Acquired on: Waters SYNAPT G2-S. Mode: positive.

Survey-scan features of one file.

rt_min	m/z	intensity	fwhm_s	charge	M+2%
13.40	439.342	4.3e2	27	-	-
13.40	784.558	4.3e2	17	-	-
13.40	631.494	3.3e2	18	-	-
13.44	228.270	5.1e2	52	-	-
13.44	816.580	5.1e2	25	-	-
13.44	550.491	4.9e2	61	-	-
13.47	704.565	4.9e2	38	-	-
13.47	875.694	4.5e2	25	-	-
13.47	113.071	3.7e2	30	-	-
13.47	727.554	3.4e2	31	-	-
13.47	737.607	3.3e2	20	-	-
13.50	874.626	5.2e2	46	-	-
13.50	1023.696	5.1e2	16	-	-
13.50	823.311	4.8e2	25	-	-
13.50	615.493	4.5e2	8	-	-
13.50	899.652	4.1e2	16	-	-
13.50	625.308	3.7e2	13	-	-
13.54	831.626	4.1e2	23	-	-
13.54	152.083	3.6e2	13	-	-
13.57	861.619	5.0e2	14	-	-
13.57	769.595	4.6e2	64	-	-
13.57	203.130	4.5e2	33	-	-
13.57	954.743	4.4e2	54	-	-
13.57	788.552	4.2e2	14	-	-
13.63	215.105	5.0e2	34	-	-
13.63	245.150	4.9e2	15	-	-
13.63	146.072	4.9e2	25	-	-
13.63	174.091	4.4e2	29	-	-
13.63	193.109	4.3e2	18	-	-
13.63	766.620	4.0e2	23	-	-
13.63	152.103	3.7e2	15	-	-
13.66	883.691	5.2e2	23	-	-
13.66	243.135	5.0e2	39	-	-
13.66	675.519	4.7e2	19	-	-
13.66	326.215	4.0e2	21	-	-
13.70	827.582	4.9e2	19	-	-
13.70	997.678	4.8e2	23	-	-
13.70	973.722	3.8e2	14	-	-
13.70	636.492	3.5e2	15	-	-
13.70	385.347	3.5e2	22	-	-
13.73	991.714	5.0e2	41	-	-
13.73	762.625	4.4e2	25	-	-
13.73	821.670	3.9e2	20	-	-
13.76	647.558	4.8e2	39	-	-
13.76	605.477	4.2e2	27	-	-
13.76	631.566	4.2e2	37	-	-
13.82	121.077	4.9e2	32	-	-
13.82	179.093	4.7e2	17	-	-
13.82	963.697	4.5e2	25	-	-
13.82	758.600	4.4e2	17	-	-
13.89	547.401	4.8e2	32	-	-
13.89	195.124	4.4e2	27	-	-
13.89	214.109	4.2e2	12	-	-
13.89	710.589	3.4e2	14	-	-
13.92	154.117	4.3e2	60	-	-
13.92	285.095	4.3e2	27	-	-
13.96	1025.697	5.1e2	16	-	-
13.96	120.056	5.1e2	21	-	-
13.96	896.755	4.7e2	20	-	-
13.99	128.119	5.1e2	86	-	-
13.99	734.526	4.5e2	21	-	-
14.05	735.532	5.0e2	23	-	-
14.05	701.553	4.4e2	21	-	-
14.05	959.724	4.3e2	12	-	-
14.08	625.304	4.5e2	19	-	-
14.08	468.377	4.5e2	86	-	-
14.08	686.201	4.5e2	48	-	-
14.08	928.679	4.4e2	21	-	-
14.08	946.682	3.6e2	21	-	-
14.11	845.584	5.0e2	10	-	-
14.11	692.498	4.6e2	20	-	-
14.11	103.956	4.4e2	14	-	-
14.11	770.542	3.8e2	18	-	-
14.15	742.565	5.0e2	19	-	-
14.15	425.326	4.0e2	30	-	-
14.18	744.527	4.3e2	21	-	-
14.18	614.446	4.1e2	9	-	-
14.18	519.369	3.9e2	39	-	-
14.21	775.598	5.2e2	25	-	-
